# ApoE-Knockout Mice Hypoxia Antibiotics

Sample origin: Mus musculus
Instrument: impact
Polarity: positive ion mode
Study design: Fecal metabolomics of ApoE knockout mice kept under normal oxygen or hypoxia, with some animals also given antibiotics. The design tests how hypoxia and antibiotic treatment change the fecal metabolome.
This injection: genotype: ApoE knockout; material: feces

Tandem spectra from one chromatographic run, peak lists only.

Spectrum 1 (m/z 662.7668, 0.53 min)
mz[126.0559]=28.2 / mz[167.0334]=26.8 / mz[186.0762]=31.4 / mz[189.1232]=34.5 / mz[197.0438]=24.7 / mz[204.0855]=40.6 / mz[256.0795]=20.1 / mz[270.1440]=20.4 / mz[274.0909]=100.0 / mz[292.1005]=25.8

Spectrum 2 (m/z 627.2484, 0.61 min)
mz[126.0569]=22.3 / mz[144.0673]=34.2 / mz[167.0333]=65.8 / mz[168.0634]=32.3 / mz[186.0751]=67.7 / mz[189.0855]=25.6 / mz[197.0450]=61.5 / mz[204.0849]=86.9 / mz[274.0924]=100.0 / mz[624.0331]=53.3

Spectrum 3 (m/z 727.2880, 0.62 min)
mz[126.0536]=19.1 / mz[167.0341]=35.9 / mz[197.0450]=29.9 / mz[204.0865]=34.9 / mz[274.0919]=100.0 / mz[292.0997]=38.0 / mz[300.1182]=26.9 / mz[399.1849]=21.9 / mz[417.1981]=18.7 / mz[506.2408]=31.6

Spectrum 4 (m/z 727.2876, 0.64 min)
mz[167.0346]=35.3 / mz[179.0328]=15.5 / mz[186.0756]=21.9 / mz[197.0440]=27.8 / mz[204.0881]=35.1 / mz[274.0913]=100.0 / mz[292.1029]=24.0 / mz[300.1190]=23.7 / mz[318.1282]=16.0 / mz[506.2422]=29.6

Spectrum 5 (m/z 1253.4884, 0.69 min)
mz[186.0768]=31.7 / mz[204.0868]=100.0 / mz[274.0918]=87.1 / mz[292.1014]=65.5 / mz[306.1652]=38.7 / mz[366.1400]=33.9 / mz[495.1804]=52.9 / mz[509.2448]=30.7 / mz[800.3420]=21.4 / mz[948.3295]=22.3

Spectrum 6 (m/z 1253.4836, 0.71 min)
mz[186.0766]=21.6 / mz[204.0871]=100.0 / mz[274.0916]=61.6 / mz[292.1017]=50.0 / mz[306.1649]=32.8 / mz[495.1816]=46.6 / mz[509.2453]=16.6 / mz[657.2332]=18.3 / mz[800.3392]=24.2 / mz[1253.4847]=14.8

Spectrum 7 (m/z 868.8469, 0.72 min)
mz[186.0769]=16.8 / mz[196.0606]=15.5 / mz[197.0445]=19.4 / mz[204.0879]=28.7 / mz[274.0917]=100.0 / mz[292.1008]=40.2 / mz[555.2439]=30.2 / mz[573.2480]=39.9 / mz[603.3003]=16.4 / mz[789.3589]=29.8

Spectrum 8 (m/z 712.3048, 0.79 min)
mz[138.0558]=15.7 / mz[167.0335]=37.3 / mz[197.0444]=23.4 / mz[204.0878]=19.9 / mz[256.0789]=19.4 / mz[274.0912]=100.0 / mz[292.1015]=27.9 / mz[476.2809]=47.7 / mz[679.3610]=60.2 / mz[680.3633]=21.2

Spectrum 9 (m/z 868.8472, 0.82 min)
mz[167.0325]=24.5 / mz[197.0451]=12.8 / mz[204.0859]=19.9 / mz[217.1185]=14.3 / mz[274.0916]=100.0 / mz[275.0969]=12.2 / mz[292.1023]=26.3 / mz[555.2418]=21.4 / mz[573.2502]=21.6 / mz[789.3619]=25.8

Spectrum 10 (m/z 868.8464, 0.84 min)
mz[167.0338]=15.2 / mz[179.0347]=17.2 / mz[197.0444]=20.8 / mz[217.1192]=15.0 / mz[274.0922]=100.0 / mz[292.1026]=28.7 / mz[555.2415]=20.5 / mz[573.2480]=22.7 / mz[603.2991]=12.6 / mz[789.3595]=22.1

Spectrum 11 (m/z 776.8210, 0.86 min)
mz[167.0355]=15.2 / mz[197.0435]=20.0 / mz[204.0861]=27.2 / mz[214.0728]=12.0 / mz[229.1181]=15.4 / mz[274.0918]=100.0 / mz[275.0938]=12.9 / mz[292.0988]=17.9 / mz[605.3047]=24.4 / mz[606.3174]=12.8

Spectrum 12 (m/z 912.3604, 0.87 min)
mz[126.0542]=15.1 / mz[167.0336]=23.0 / mz[186.0761]=14.8 / mz[197.0427]=20.8 / mz[204.0861]=25.7 / mz[274.0923]=100.0 / mz[275.0963]=17.1 / mz[292.1019]=51.3 / mz[660.2816]=29.8 / mz[876.3943]=31.5

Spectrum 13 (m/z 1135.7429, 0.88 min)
mz[138.0547]=24.1 / mz[167.0337]=11.2 / mz[168.0661]=41.6 / mz[186.0765]=12.0 / mz[204.0866]=61.8 / mz[274.0909]=100.0 / mz[292.1026]=41.3 / mz[366.1382]=54.9 / mz[528.1880]=12.8 / mz[657.2330]=18.9

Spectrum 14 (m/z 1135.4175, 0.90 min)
mz[138.0560]=26.5 / mz[167.0351]=14.3 / mz[168.0648]=28.9 / mz[186.0766]=22.5 / mz[204.0865]=73.2 / mz[274.0911]=100.0 / mz[275.0959]=13.7 / mz[292.1026]=53.7 / mz[366.1397]=82.6 / mz[657.2335]=22.7

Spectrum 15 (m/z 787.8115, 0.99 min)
mz[167.0355]=38.6 / mz[168.0644]=19.4 / mz[197.0445]=21.8 / mz[204.0840]=18.4 / mz[215.0559]=21.8 / mz[256.0782]=19.0 / mz[274.0901]=100.0 / mz[292.0990]=28.1 / mz[498.2589]=27.7 / mz[605.3124]=24.8

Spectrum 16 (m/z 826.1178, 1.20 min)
mz[146.0614]=8.8 / mz[168.0652]=4.6 / mz[188.0695]=51.0 / mz[189.0716]=8.3 / mz[204.0841]=3.5 / mz[205.0974]=13.5 / mz[274.0788]=4.3 / mz[335.0816]=4.0 / mz[622.0284]=100.0 / mz[623.0339]=15.5

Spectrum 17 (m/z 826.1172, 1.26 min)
mz[138.0547]=5.3 / mz[159.0958]=3.5 / mz[188.0706]=43.8 / mz[189.0704]=9.4 / mz[197.0414]=4.3 / mz[205.0968]=10.8 / mz[622.0291]=100.0 / mz[622.9553]=4.2 / mz[623.0340]=18.4 / mz[624.0428]=4.7

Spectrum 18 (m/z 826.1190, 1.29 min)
mz[126.0519]=4.1 / mz[146.0624]=5.8 / mz[168.0685]=3.9 / mz[188.0696]=49.9 / mz[189.0728]=7.8 / mz[204.0844]=4.0 / mz[205.0966]=13.6 / mz[621.9221]=12.4 / mz[622.0287]=100.0 / mz[623.0350]=13.2

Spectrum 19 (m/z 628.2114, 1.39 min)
mz[106.0643]=39.7 / mz[116.0718]=16.2 / mz[174.0574]=39.7 / mz[175.0583]=26.0 / mz[175.0862]=27.2 / mz[191.0860]=19.7 / mz[192.0628]=16.2 / mz[292.0971]=18.8 / mz[307.1116]=37.8 / mz[324.1375]=100.0

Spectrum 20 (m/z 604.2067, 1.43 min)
mz[106.0640]=19.4 / mz[147.0921]=22.1 / mz[160.0431]=16.7 / mz[174.0574]=31.2 / mz[175.0870]=28.9 / mz[191.0848]=29.8 / mz[279.1136]=21.7 / mz[307.1086]=46.7 / mz[324.1371]=100.0 / mz[368.1280]=30.7

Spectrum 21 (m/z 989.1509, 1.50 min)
mz[106.0655]=13.6 / mz[151.0873]=12.9 / mz[174.0585]=19.8 / mz[175.0861]=12.5 / mz[189.0682]=11.4 / mz[279.1159]=11.7 / mz[307.1100]=41.1 / mz[324.1366]=100.0 / mz[325.1389]=17.9 / mz[368.1260]=24.3

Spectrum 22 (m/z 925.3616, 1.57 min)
mz[204.0856]=24.7 / mz[274.0921]=54.5 / mz[279.1163]=20.4 / mz[292.1015]=28.6 / mz[307.1115]=47.6 / mz[324.1362]=100.0 / mz[325.1397]=21.7 / mz[368.1272]=33.7 / mz[495.1793]=20.5 / mz[534.2752]=67.5

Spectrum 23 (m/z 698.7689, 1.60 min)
mz[126.0543]=39.4 / mz[167.0334]=43.9 / mz[186.0760]=23.8 / mz[197.0447]=46.5 / mz[204.0856]=38.6 / mz[215.0579]=23.5 / mz[256.0815]=21.5 / mz[274.0908]=100.0 / mz[292.1021]=30.6 / mz[428.2475]=21.4

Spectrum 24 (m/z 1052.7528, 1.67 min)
mz[121.0292]=11.6 / mz[138.0545]=12.4 / mz[167.0340]=20.3 / mz[186.0761]=21.5 / mz[197.0439]=16.3 / mz[204.0862]=54.9 / mz[274.0910]=100.0 / mz[275.0934]=13.7 / mz[292.1019]=38.5 / mz[366.1377]=11.9

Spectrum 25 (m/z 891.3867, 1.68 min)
mz[126.0546]=24.9 / mz[138.0561]=33.1 / mz[144.0657]=17.7 / mz[168.0641]=18.9 / mz[186.0768]=56.5 / mz[204.0862]=100.0 / mz[366.1397]=26.1 / mz[472.2380]=63.9 / mz[473.2418]=18.0 / mz[759.3828]=45.1

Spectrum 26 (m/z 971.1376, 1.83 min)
mz[106.0650]=18.5 / mz[160.0425]=12.4 / mz[174.0553]=17.3 / mz[192.0484]=19.0 / mz[333.0908]=3.0 / mz[350.1165]=29.7 / mz[351.1192]=5.7 / mz[622.0290]=100.0 / mz[623.0308]=12.8

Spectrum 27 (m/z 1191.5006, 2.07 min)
mz[337.2500]=10.5 / mz[462.2666]=100.0 / mz[463.2692]=32.2 / mz[480.2767]=68.4 / mz[481.2801]=20.4 / mz[498.2873]=62.1 / mz[499.2904]=19.3 / mz[516.2973]=14.5 / mz[1013.5760]=14.1 / mz[1031.5876]=11.4

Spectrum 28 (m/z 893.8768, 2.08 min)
mz[337.2513]=25.4 / mz[338.2544]=6.6 / mz[462.2666]=100.0 / mz[463.2688]=29.1 / mz[464.2677]=9.3 / mz[480.2764]=45.2 / mz[481.2793]=14.3 / mz[498.2868]=25.9 / mz[499.2889]=5.4 / mz[516.2971]=5.0

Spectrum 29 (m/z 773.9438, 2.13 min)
mz[126.0219]=53.7 / mz[319.2407]=8.0 / mz[337.2510]=27.7 / mz[355.2625]=18.5 / mz[462.2662]=61.1 / mz[463.2684]=16.1 / mz[480.2764]=100.0 / mz[481.2789]=35.2 / mz[482.2775]=9.2 / mz[498.2863]=12.2

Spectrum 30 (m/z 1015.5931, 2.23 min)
mz[337.2517]=19.1 / mz[338.2545]=7.5 / mz[462.2661]=100.0 / mz[463.2689]=38.5 / mz[464.2675]=13.9 / mz[480.2762]=39.8 / mz[481.2798]=20.0 / mz[498.2859]=27.1 / mz[499.2893]=8.7 / mz[516.2972]=10.1

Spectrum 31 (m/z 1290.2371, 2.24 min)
mz[462.2665]=100.0 / mz[463.2697]=38.5 / mz[480.2766]=85.8 / mz[481.2802]=33.7 / mz[498.2867]=76.9 / mz[499.2910]=20.3 / mz[516.2959]=34.0 / mz[1031.5878]=43.6 / mz[1032.5930]=30.2 / mz[1033.5905]=14.6

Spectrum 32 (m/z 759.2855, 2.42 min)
mz[184.0734]=49.5 / mz[297.1245]=49.6 / mz[298.1213]=8.5 / mz[473.1551]=18.1 / mz[583.2540]=100.0 / mz[584.2567]=40.6 / mz[585.2569]=11.9 / mz[741.2715]=11.1 / mz[742.2778]=11.8 / mz[759.2850]=62.9

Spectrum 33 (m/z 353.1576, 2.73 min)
mz[107.0820]=10.3 / mz[116.0747]=8.6 / mz[121.0954]=8.9 / mz[133.0791]=9.1 / mz[134.9996]=8.2 / mz[147.1119]=8.2 / mz[163.1114]=10.8 / mz[177.9416]=8.6 / mz[210.9589]=9.1 / mz[353.1565]=100.0

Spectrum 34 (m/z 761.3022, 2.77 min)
mz[86.0950]=4.3 / mz[125.0013]=3.9 / mz[184.0728]=100.0 / mz[185.0771]=15.5 / mz[186.0741]=3.2 / mz[299.1378]=73.6 / mz[300.1420]=14.0 / mz[460.1451]=3.4 / mz[475.1697]=46.5 / mz[476.1682]=12.1

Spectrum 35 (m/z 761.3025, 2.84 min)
mz[184.0735]=82.2 / mz[185.0762]=4.2 / mz[241.1337]=4.0 / mz[299.1381]=100.0 / mz[300.1413]=21.4 / mz[301.1419]=4.1 / mz[457.1567]=4.6 / mz[475.1700]=53.0 / mz[476.1761]=10.2 / mz[477.1744]=3.9

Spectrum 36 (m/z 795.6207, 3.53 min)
mz[104.1069]=25.0 / mz[184.0736]=70.8 / mz[185.0763]=4.5 / mz[478.3286]=10.4 / mz[496.3394]=100.0 / mz[497.3405]=28.3 / mz[498.3463]=5.3

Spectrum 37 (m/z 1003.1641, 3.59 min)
mz[104.1070]=32.9 / mz[184.0743]=32.2 / mz[459.2471]=22.6 / mz[460.2484]=6.3 / mz[496.3395]=100.0 / mz[497.3412]=26.8 / mz[518.3210]=75.1 / mz[519.3232]=20.9 / mz[991.6697]=14.6 / mz[992.6724]=8.9

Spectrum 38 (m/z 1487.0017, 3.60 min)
mz[104.1067]=9.0 / mz[184.0742]=8.0 / mz[478.3289]=3.1 / mz[496.3401]=100.0 / mz[497.3428]=20.0 / mz[498.3455]=3.7 / mz[599.4385]=3.2 / mz[991.6707]=53.9 / mz[992.6753]=27.5 / mz[993.6763]=7.4

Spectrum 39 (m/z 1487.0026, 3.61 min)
mz[104.1068]=7.3 / mz[184.0737]=8.4 / mz[478.3285]=3.2 / mz[496.3398]=100.0 / mz[497.3427]=22.1 / mz[498.3447]=4.2 / mz[991.6714]=48.9 / mz[992.6745]=24.5 / mz[993.6771]=7.3

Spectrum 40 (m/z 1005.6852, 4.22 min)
mz[104.1069]=15.1 / mz[184.0735]=43.1 / mz[506.3577]=5.2 / mz[507.3635]=3.2 / mz[524.3698]=100.0 / mz[525.3726]=28.0 / mz[526.3755]=5.5

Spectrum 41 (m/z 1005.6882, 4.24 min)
mz[104.1068]=13.0 / mz[184.0733]=38.5 / mz[506.3599]=7.0 / mz[524.3705]=100.0 / mz[525.3721]=28.7 / mz[526.3750]=4.9

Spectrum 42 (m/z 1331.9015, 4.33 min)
mz[104.1066]=26.8 / mz[184.0735]=27.9 / mz[487.2813]=31.8 / mz[524.3700]=14.7 / mz[546.3530]=100.0 / mz[547.3547]=39.1 / mz[806.5690]=7.8 / mz[1069.7161]=36.0 / mz[1070.7219]=23.4 / mz[1071.7224]=6.3

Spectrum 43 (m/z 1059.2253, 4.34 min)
mz[104.1066]=58.0 / mz[184.0744]=50.3 / mz[487.2787]=35.1 / mz[524.3701]=100.0 / mz[525.3748]=30.9 / mz[526.3820]=8.1 / mz[546.3519]=95.5 / mz[547.3563]=30.6 / mz[1047.7257]=13.2 / mz[1048.7244]=12.9

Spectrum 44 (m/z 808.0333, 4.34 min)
mz[104.1066]=15.8 / mz[146.9807]=5.0 / mz[184.0731]=100.0 / mz[185.0756]=4.1 / mz[487.2784]=36.0 / mz[488.2802]=6.0 / mz[546.3517]=23.1 / mz[547.3558]=8.2

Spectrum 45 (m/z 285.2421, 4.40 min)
mz[57.8955]=8.0 / mz[83.0884]=8.5 / mz[95.0868]=8.3 / mz[121.1011]=8.5 / mz[144.0306]=8.0 / mz[157.1152]=7.8 / mz[177.1614]=9.7 / mz[180.0800]=100.0 / mz[181.0852]=20.0 / mz[195.1091]=8.0

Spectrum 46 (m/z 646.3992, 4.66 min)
mz[165.0903]=3.9 / mz[199.0217]=12.6 / mz[469.3649]=100.0 / mz[470.3690]=32.5 / mz[471.3699]=6.6 / mz[646.3995]=4.6

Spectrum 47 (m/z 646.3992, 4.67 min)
mz[166.0933]=3.4 / mz[199.0210]=12.3 / mz[468.3531]=3.2 / mz[469.2827]=3.6 / mz[469.3644]=100.0 / mz[470.3682]=36.7 / mz[471.3711]=8.7 / mz[646.3975]=6.4

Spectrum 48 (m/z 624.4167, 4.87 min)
mz[165.0907]=44.2 / mz[166.0942]=5.1 / mz[393.9682]=4.9 / mz[455.9863]=4.4 / mz[475.9930]=3.4 / mz[477.9901]=7.3 / mz[540.0056]=17.6 / mz[558.0154]=7.3 / mz[622.0285]=100.0

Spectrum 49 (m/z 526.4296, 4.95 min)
mz[89.0613]=25.2 / mz[104.1052]=15.9 / mz[133.0856]=42.8 / mz[177.1120]=13.0 / mz[184.0731]=100.0 / mz[185.0746]=14.3 / mz[282.2787]=9.5 / mz[300.2867]=11.2 / mz[327.2014]=16.1 / mz[341.3034]=11.9

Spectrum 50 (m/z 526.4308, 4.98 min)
mz[86.0864]=9.7 / mz[104.1050]=11.8 / mz[108.0900]=9.0 / mz[124.9997]=14.8 / mz[133.0849]=32.0 / mz[178.1595]=9.2 / mz[184.0733]=100.0 / mz[185.0675]=9.9 / mz[341.3037]=14.0 / mz[465.2409]=10.1

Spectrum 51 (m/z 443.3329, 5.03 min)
mz[105.0700]=4.5 / mz[161.0384]=3.4 / mz[165.0906]=4.8 / mz[176.9912]=8.7 / mz[205.0346]=3.3 / mz[241.1431]=3.1 / mz[283.2630]=6.5 / mz[284.2684]=7.9 / mz[440.4079]=4.1 / mz[443.3329]=100.0

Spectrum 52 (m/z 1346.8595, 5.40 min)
mz[126.0548]=6.9 / mz[144.0658]=4.6 / mz[168.0629]=7.3 / mz[184.0724]=6.2 / mz[186.0763]=41.3 / mz[204.0871]=66.3 / mz[205.0876]=7.6 / mz[366.1391]=100.0 / mz[367.1439]=17.4 / mz[782.5634]=4.3

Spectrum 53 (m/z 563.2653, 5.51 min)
mz[106.0655]=4.1 / mz[128.0507]=10.1 / mz[174.0565]=4.4 / mz[174.0924]=4.4 / mz[184.0733]=11.4 / mz[292.0959]=4.6 / mz[478.3278]=5.6 / mz[504.2523]=6.9 / mz[505.2555]=9.1 / mz[563.2652]=100.0

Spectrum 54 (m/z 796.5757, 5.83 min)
mz[146.9814]=47.4 / mz[164.9895]=14.2 / mz[184.0733]=100.0 / mz[185.0778]=14.2 / mz[591.5363]=10.3 / mz[613.5062]=25.9 / mz[736.5253]=6.8 / mz[737.4395]=8.3 / mz[737.4858]=18.3 / mz[796.5752]=19.1

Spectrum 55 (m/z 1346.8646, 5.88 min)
mz[138.0531]=6.8 / mz[144.0656]=5.1 / mz[168.0647]=6.3 / mz[186.0761]=36.9 / mz[204.0867]=80.0 / mz[205.0903]=13.1 / mz[206.0862]=5.1 / mz[366.1373]=100.0 / mz[367.1421]=26.3 / mz[809.5736]=5.7

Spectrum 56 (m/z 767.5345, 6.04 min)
mz[86.0957]=7.0 / mz[146.9819]=34.7 / mz[164.9945]=8.2 / mz[184.0722]=100.0 / mz[185.0763]=11.0 / mz[561.4889]=15.5 / mz[583.4719]=17.5 / mz[584.4736]=6.6 / mz[709.5193]=7.8 / mz[767.5359]=6.5

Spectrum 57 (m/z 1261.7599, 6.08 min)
mz[138.0544]=9.3 / mz[144.0659]=7.0 / mz[168.0679]=5.7 / mz[186.0767]=38.0 / mz[187.0799]=5.3 / mz[204.0868]=78.5 / mz[366.1383]=100.0 / mz[367.1430]=16.9 / mz[554.5251]=5.4 / mz[572.5222]=7.5

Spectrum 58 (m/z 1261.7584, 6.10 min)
mz[126.0555]=4.4 / mz[138.0557]=6.3 / mz[144.0656]=6.4 / mz[186.0769]=29.9 / mz[204.0867]=75.9 / mz[205.0918]=3.2 / mz[366.1382]=100.0 / mz[367.1436]=15.6 / mz[572.5223]=7.4 / mz[573.5255]=4.5

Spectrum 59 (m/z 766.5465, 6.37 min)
mz[146.9818]=20.1 / mz[164.9946]=4.2 / mz[184.0731]=100.0 / mz[185.0760]=15.5 / mz[186.0790]=4.3 / mz[523.4798]=3.9 / mz[571.4763]=3.3 / mz[583.4680]=5.7 / mz[585.5158]=3.3 / mz[709.5007]=3.8

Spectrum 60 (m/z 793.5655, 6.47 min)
mz[124.9977]=3.6 / mz[146.9819]=16.9 / mz[184.0734]=100.0 / mz[185.0755]=11.5 / mz[587.5160]=3.4 / mz[613.5094]=3.4 / mz[621.4819]=4.5 / mz[737.5024]=6.5

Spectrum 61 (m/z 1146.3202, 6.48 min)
mz[184.0732]=100.0 / mz[185.0787]=13.6 / mz[571.4665]=12.5 / mz[695.4668]=11.1 / mz[754.5338]=19.4 / mz[755.5343]=18.0 / mz[780.5501]=13.6 / mz[782.5651]=17.2 / mz[804.5567]=18.9 / mz[808.5681]=10.9

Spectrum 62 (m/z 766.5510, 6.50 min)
mz[86.0971]=6.1 / mz[146.9816]=19.0 / mz[184.0732]=100.0 / mz[185.0778]=14.9 / mz[186.0777]=7.3 / mz[563.5039]=5.8 / mz[585.4785]=5.9 / mz[621.4802]=4.7 / mz[695.4577]=3.8 / mz[709.4800]=5.8

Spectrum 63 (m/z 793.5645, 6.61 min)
mz[86.0943]=6.6 / mz[104.1088]=3.4 / mz[146.9808]=14.0 / mz[184.0734]=100.0 / mz[185.0788]=13.6 / mz[186.0788]=4.5 / mz[613.5169]=3.2 / mz[621.5011]=3.6 / mz[790.5937]=3.4

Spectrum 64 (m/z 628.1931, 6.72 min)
mz[223.0634]=72.6 / mz[225.0449]=65.0 / mz[285.0086]=59.5 / mz[299.0616]=80.0 / mz[300.0621]=37.8 / mz[303.0184]=42.4 / mz[355.0694]=100.0 / mz[356.0736]=48.3 / mz[359.0274]=38.8 / mz[371.1028]=30.6

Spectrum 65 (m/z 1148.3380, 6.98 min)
mz[146.9834]=20.6 / mz[184.0731]=100.0 / mz[185.0758]=13.1 / mz[721.4745]=16.5 / mz[754.5399]=11.6 / mz[758.5679]=20.6 / mz[759.5716]=11.4 / mz[780.5486]=41.9 / mz[781.5543]=12.1 / mz[782.5603]=17.4

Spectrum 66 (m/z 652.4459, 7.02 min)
mz[184.0690]=4.5 / mz[218.1537]=94.8 / mz[219.1577]=19.5 / mz[220.1640]=4.8 / mz[264.2677]=5.0 / mz[310.3152]=4.2 / mz[435.3018]=100.0 / mz[436.2479]=6.0 / mz[436.3052]=36.9 / mz[437.3031]=10.0

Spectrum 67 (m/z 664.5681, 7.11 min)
mz[234.1443]=12.6 / mz[282.2771]=14.4 / mz[415.2382]=30.2 / mz[445.2821]=19.9 / mz[495.2538]=13.1 / mz[496.2304]=11.9 / mz[600.5655]=21.9 / mz[601.5771]=17.3 / mz[648.6722]=11.7 / mz[664.5633]=100.0

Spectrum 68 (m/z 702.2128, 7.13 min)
mz[167.0549]=18.6 / mz[184.0728]=100.0 / mz[223.0628]=26.4 / mz[266.9955]=13.5 / mz[281.0517]=19.8 / mz[285.0085]=23.0 / mz[299.0635]=29.5 / mz[355.0681]=39.7 / mz[356.0690]=22.8 / mz[359.0281]=27.0

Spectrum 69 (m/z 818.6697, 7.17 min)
mz[121.0990]=11.0 / mz[184.0721]=100.0 / mz[264.2697]=21.4 / mz[265.2468]=15.6 / mz[282.2772]=29.2 / mz[283.2817]=13.9 / mz[356.3502]=11.0 / mz[638.6008]=55.2 / mz[639.6068]=21.7 / mz[656.6215]=21.2

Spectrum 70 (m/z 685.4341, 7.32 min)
mz[101.1014]=7.8 / mz[115.0751]=8.0 / mz[284.2873]=6.2 / mz[300.2942]=13.4 / mz[302.1914]=7.6 / mz[629.6196]=6.6 / mz[666.6243]=7.0 / mz[679.5038]=6.4 / mz[682.5594]=6.6 / mz[685.4346]=100.0

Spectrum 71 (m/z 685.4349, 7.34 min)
mz[99.0812]=9.5 / mz[184.0768]=5.1 / mz[185.1266]=5.7 / mz[235.1600]=5.1 / mz[282.2783]=8.0 / mz[300.2855]=6.8 / mz[301.2917]=5.1 / mz[548.0657]=7.2 / mz[648.6257]=5.5 / mz[685.4344]=100.0

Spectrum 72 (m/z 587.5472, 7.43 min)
mz[96.0892]=8.3 / mz[236.2423]=10.1 / mz[264.2701]=8.3 / mz[284.2808]=4.5 / mz[391.9559]=6.1 / mz[551.3761]=6.1 / mz[558.0176]=9.9 / mz[586.0295]=9.0 / mz[587.5441]=100.0

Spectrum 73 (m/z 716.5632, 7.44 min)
mz[184.0721]=81.5 / mz[252.2692]=33.7 / mz[264.2677]=100.0 / mz[265.2661]=22.9 / mz[266.2812]=11.5 / mz[282.2794]=20.3 / mz[518.4935]=16.5 / mz[519.4973]=13.1 / mz[520.5056]=14.9 / mz[536.5000]=15.6

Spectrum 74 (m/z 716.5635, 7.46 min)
mz[184.0730]=50.2 / mz[252.2659]=21.3 / mz[264.2685]=100.0 / mz[265.2715]=28.0 / mz[272.2615]=10.3 / mz[282.2769]=10.0 / mz[506.4835]=8.0 / mz[518.4899]=16.3 / mz[536.5092]=6.8 / mz[714.3173]=6.1

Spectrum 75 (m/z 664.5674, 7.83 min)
mz[115.0775]=7.4 / mz[185.0809]=7.0 / mz[282.2747]=9.0 / mz[283.2902]=7.4 / mz[526.3599]=7.0 / mz[594.5050]=11.8 / mz[600.5724]=25.0 / mz[601.5682]=14.0 / mz[612.0449]=8.0 / mz[664.5616]=100.0
